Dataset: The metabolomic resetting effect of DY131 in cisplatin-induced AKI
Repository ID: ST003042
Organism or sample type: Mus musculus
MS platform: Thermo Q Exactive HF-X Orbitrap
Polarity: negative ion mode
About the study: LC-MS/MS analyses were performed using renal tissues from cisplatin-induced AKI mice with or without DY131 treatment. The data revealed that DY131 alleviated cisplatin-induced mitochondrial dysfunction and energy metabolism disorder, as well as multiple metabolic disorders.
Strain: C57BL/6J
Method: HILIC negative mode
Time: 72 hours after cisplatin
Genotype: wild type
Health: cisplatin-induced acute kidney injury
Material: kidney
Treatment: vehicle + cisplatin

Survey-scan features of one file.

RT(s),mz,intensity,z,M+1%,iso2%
524,123.055,2.2e4,-,-,-
524,356.861,1.8e4,-,-,-
525,90.026,9.0e4,-,-,-
525,186.964,8.2e4,-,-,-
525,236.902,5.5e4,-,-,-
525,160.039,1.6e4,-,-,-
525,330.000,1.5e4,-,-,-
526,254.913,1.4e5,-,-,-
526,228.920,1.2e5,-,-,-
526,336.887,2.5e4,-,-,-
526,352.849,1.7e4,-,-,-
527,274.872,4.3e4,-,-,-
527,296.869,1.5e4,-,-,-
528,270.938,5.0e4,-,-,-
528,169.086,1.7e4,-,-,-
528,346.056,1.3e4,-,-,-
529,102.018,3.7e4,-,-,-
529,348.902,1.4e4,-,-,-
530,430.002,1.4e5,-,-,-
530,131.081,1.1e5,-,-,-
530,311.856,1.2e4,-,-,-
530,217.002,2.9e5,-,-,-
530,314.880,4.1e4,-,-,-
530,269.942,1.5e4,-,-,-
531,145.049,3.5e4,-,-,-
532,308.854,1.2e4,-,-,-
532,352.861,1.2e4,-,-,-
533,210.972,4.7e4,-,-,-
533,289.949,3.4e4,-,-,-
533,91.028,2.2e4,-,-,-
533,290.946,2.0e4,-,-,-
533,209.975,1.3e4,-,-,-
534,288.949,2.9e5,-,-,-
534,287.953,7.7e4,-,-,-
534,330.996,5.6e4,-,-,-
534,182.996,1.6e4,-,-,-
534,186.113,1.4e4,-,-,-
534,396.854,1.3e4,-,-,-
535,366.927,4.0e4,-,-,-
535,282.975,1.9e4,-,-,-
536,169.061,1.5e4,-,-,-
538,185.081,2.8e4,-,-,-
539,195.050,2.4e4,-,-,-
539,269.212,1.6e4,-,-,-
540,134.893,2.1e4,-,-,-
540,247.166,1.4e4,-,-,-
541,103.039,2.8e5,-,-,-
541,135.044,4.2e4,-,-,-
541,90.991,2.4e4,-,-,-
541,276.894,2.1e4,-,-,-
541,160.060,1.3e4,-,-,-
541,346.055,1.0e4,-,-,-
546,258.949,1.4e4,-,-,-
547,326.187,1.7e4,-,-,-
547,175.946,3.3e4,-,-,-
547,311.856,1.5e4,-,-,-
548,187.097,5.0e4,-,-,-
548,203.022,1.9e4,-,-,-
548,168.980,1.7e4,-,-,-
550,98.955,4.7e4,-,-,-
550,149.008,1.4e4,-,-,-
551,274.872,3.4e4,-,-,-
551,117.927,2.5e4,-,-,-
551,128.900,1.8e4,-,-,-
552,309.856,2.7e4,-,-,-
552,104.042,1.7e4,-,-,-
552,225.149,1.5e4,-,-,-
553,298.931,1.2e4,-,-,-
553,76.969,1.1e4,-,-,-
554,246.950,3.8e4,-,-,-
554,258.949,2.2e4,-,-,-
555,312.890,5.6e4,-,-,-
555,108.044,1.7e4,-,-,-
555,294.880,1.6e4,-,-,-
556,134.893,2.1e4,-,-,-
556,306.171,1.3e4,-,-,-
557,270.925,2.9e4,-,-,-
558,112.998,8.0e4,-,-,-
558,232.979,3.5e4,-,-,-
558,182.996,1.4e4,-,-,-
558,253.217,1.3e4,-,-,-
558,296.869,1.2e4,-,-,-
559,84.950,4.8e4,-,-,-
559,190.017,3.2e4,-,-,-
559,195.050,2.6e4,-,-,-
560,198.982,4.9e4,-,-,-
560,100.003,3.9e4,-,-,-
561,240.870,1.9e4,-,-,-
562,310.855,2.4e4,-,-,-
562,249.153,1.5e4,-,-,-
563,75.007,1.2e5,-,-,-
563,177.039,3.1e4,-,-,-
563,180.041,8.9e3,-,-,-
565,99.007,4.5e4,-,-,-
565,202.025,1.5e4,-,-,-
566,112.039,1.1e5,-,-,-
566,138.979,2.1e4,-,-,-
567,175.946,2.7e4,-,-,-
567,308.855,1.3e4,-,-,-
567,408.974,9.7e3,-,-,-
568,129.055,8.4e4,-,-,-
568,169.086,2.1e4,-,-,-
568,299.006,1.4e4,-,-,-
569,236.105,1.4e4,-,-,-
570,131.034,9.0e4,-,-,-
570,167.982,2.1e4,-,-,-
570,269.212,9.6e3,-,-,-
570,149.008,1.6e4,-,-,-
571,293.997,1.6e4,-,-,-
572,176.034,3.0e4,-,-,-
572,128.900,2.7e4,-,-,-
572,306.856,2.1e4,-,-,-
572,199.133,1.7e4,-,-,-
572,298.931,1.5e4,-,-,-
573,173.081,3.5e4,-,-,-
573,168.102,3.1e4,-,-,-
573,348.912,2.6e4,-,-,-
574,294.880,1.8e4,-,-,-
574,253.217,1.4e4,-,-,-
575,185.081,3.0e4,-,-,-
575,225.168,2.0e4,-,-,-
575,298.156,1.7e4,-,-,-
575,253.093,1.3e4,-,-,-
575,167.118,1.3e4,-,-,-
576,172.097,2.4e4,-,-,-
576,153.029,1.9e4,-,-,-
578,164.034,2.2e4,-,-,-
578,138.969,2.0e4,-,-,-
579,163.024,2.1e4,-,-,-
579,308.855,1.1e4,-,-,-
580,104.042,1.8e4,-,-,-
582,192.910,3.9e4,-,-,-
582,123.055,2.2e4,-,-,-
582,283.130,1.8e4,-,-,-
584,239.077,2.0e4,-,-,-
585,294.993,5.1e4,-,-,-
585,247.989,3.0e4,-,-,-
585,218.006,2.3e4,-,-,-
585,263.953,2.0e4,-,-,-
586,137.023,3.9e4,-,-,-
587,308.187,1.4e4,-,-,-
587,225.149,1.4e4,-,-,-
587,264.950,1.2e4,-,-,-
589,143.070,5.9e4,-,-,-
589,290.946,1.7e4,-,-,-
589,306.171,1.6e4,-,-,-
589,160.060,1.6e4,-,-,-
589,222.967,1.5e4,-,-,-
590,82.953,1.3e5,-,-,-
590,236.952,4.0e4,-,-,-
590,330.996,3.5e4,-,-,-
590,274.989,3.2e4,-,-,-
590,372.971,3.0e4,-,-,-
590,193.023,2.9e4,-,-,-
590,205.034,2.4e4,-,-,-
590,186.112,1.9e4,-,-,-
590,299.005,1.2e4,-,-,-
591,209.045,2.2e4,-,-,-
591,170.081,1.2e4,-,-,-
592,305.000,2.0e4,-,-,-
592,202.025,1.8e4,-,-,-
592,139.050,1.6e4,-,-,-
592,183.004,1.5e4,-,-,-
593,159.065,3.1e4,-,-,-
593,126.902,2.5e4,-,-,-
593,186.964,1.5e4,-,-,-
594,116.927,2.5e5,-,-,-
594,262.953,1.2e5,-,-,-
594,195.905,1.1e5,-,-,-
594,117.927,3.0e4,-,-,-
595,115.039,1.3e5,-,-,-
595,104.034,2.0e4,-,-,-
595,74.023,1.6e4,-,-,-
595,168.980,1.4e4,-,-,-
596,272.883,7.1e4,-,-,-
596,80.916,3.7e4,-,-,-
596,114.935,1.7e5,-,-,-
596,124.039,1.3e5,-,-,-
596,340.931,4.3e4,-,-,-
596,253.923,2.6e4,-,-,-
596,239.016,2.4e4,-,-,-
596,225.168,2.0e4,-,-,-
596,278.176,1.4e4,-,-,-
597,252.924,2.0e5,-,-,-
597,84.950,5.0e4,-,-,-
597,109.039,4.9e4,-,-,-
597,312.171,4.1e4,-,-,-
597,326.187,2.5e4,-,-,-
597,207.011,2.5e4,-,-,-
597,254.882,2.3e4,-,-,-
597,236.105,2.1e4,-,-,-
597,244.960,1.9e4,-,-,-
597,273.883,1.9e4,-,-,-
597,298.931,1.2e4,-,-,-
598,234.913,1.4e5,-,-,-
598,227.004,5.1e4,-,-,-
598,339.199,2.9e4,-,-,-
598,348.935,1.8e4,-,-,-
598,212.092,1.7e4,-,-,-
598,127.896,1.4e4,-,-,-
